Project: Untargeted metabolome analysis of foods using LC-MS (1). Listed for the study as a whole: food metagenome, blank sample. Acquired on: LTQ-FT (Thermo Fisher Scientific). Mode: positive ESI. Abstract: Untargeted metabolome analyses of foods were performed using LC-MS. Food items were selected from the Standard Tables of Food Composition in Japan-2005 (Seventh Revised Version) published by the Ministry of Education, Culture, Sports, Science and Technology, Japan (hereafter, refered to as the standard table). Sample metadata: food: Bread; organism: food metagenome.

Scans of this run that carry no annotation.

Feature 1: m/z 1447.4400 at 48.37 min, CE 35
  566.2710 374
  838.3660 98
  900.9229 98
  983.9037 210
  991.0874 114
  1297.4916 282
  1318.6245 159
  1332.7327 441
  1374.0557 1000
  1429.5481 220

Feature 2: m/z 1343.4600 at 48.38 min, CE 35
  472.7240 207
  503.3482 351
  614.2711 283
  735.5675 248
  899.2357 425
  968.3977 1000
  1129.5394 470
  1197.9539 159
  1232.0735 653
  1295.0988 332
  1307.5343 296
  1326.6470 810

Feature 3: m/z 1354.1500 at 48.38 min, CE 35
  440.3711 406
  502.1566 714
  720.3578 94
  963.4584 369
  988.6897 200
  1331.8340 1000

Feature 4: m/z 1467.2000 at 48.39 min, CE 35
  470.3589 614
  499.9622 1000
  1094.5796 847

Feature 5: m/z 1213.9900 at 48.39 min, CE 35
  479.1877 146
  521.7686 192
  683.2084 271
  889.9163 156
  988.3180 230
  1029.2552 247
  1045.2031 547
  1098.2803 984
  1150.5104 1000
  1186.4357 98
  1195.1768 454
  1196.5663 227

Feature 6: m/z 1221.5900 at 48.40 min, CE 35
  451.3434 316
  551.2716 446
  584.0053 335
  621.3470 354
  682.6012 243
  718.7443 497
  803.6695 386
  827.5699 485
  881.2039 183
  889.9647 302
  890.7882 402
  1090.2507 1000
  1159.7976 323
  1192.7258 363

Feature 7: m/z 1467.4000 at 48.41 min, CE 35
  485.5723 959
  885.1086 378
  1004.1978 204
  1269.5105 214
  1337.3398 1000

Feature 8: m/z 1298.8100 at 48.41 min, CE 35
  445.0049 247
  479.8333 453
  817.9069 264
  944.5996 569
  1071.0471 184
  1071.7371 227
  1153.8054 469
  1198.4146 583
  1208.5676 531
  1230.8848 417
  1270.6250 1000
  1281.8706 823

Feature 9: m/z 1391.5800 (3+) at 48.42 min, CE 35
  1717.2627 426
  1909.9846 558
  1914.6454 733
  1929.5164 526
  1953.9988 805
  1962.5514 812
  1963.6741 912
  1971.2888 554
  1972.3519 739
  1976.0134 268
  1982.7235 261
  1983.8990 704
  1984.6027 1000
  1991.4485 851

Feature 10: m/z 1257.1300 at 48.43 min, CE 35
  426.1889 434
  446.4645 481
  517.4445 351
  854.4623 247
  967.0579 185
  1012.4999 655
  1013.5518 750
  1035.4907 164
  1154.5841 662
  1211.3264 929
  1239.8544 1000

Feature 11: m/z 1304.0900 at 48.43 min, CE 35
  590.9097 444
  689.4275 415
  696.3175 475
  700.6364 742
  828.4796 429
  864.1490 452
  886.1132 480
  915.9618 640
  945.1495 460
  1028.6805 781
  1097.3163 539
  1180.6650 1000
  1183.7900 723
  1286.3792 446

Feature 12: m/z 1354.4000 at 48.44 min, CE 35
  592.7592 166
  655.0526 199
  1153.6077 133
  1181.7019 121
  1182.9951 228
  1225.7981 1000
  1283.3577 110
  1331.6742 261
  1340.4788 595
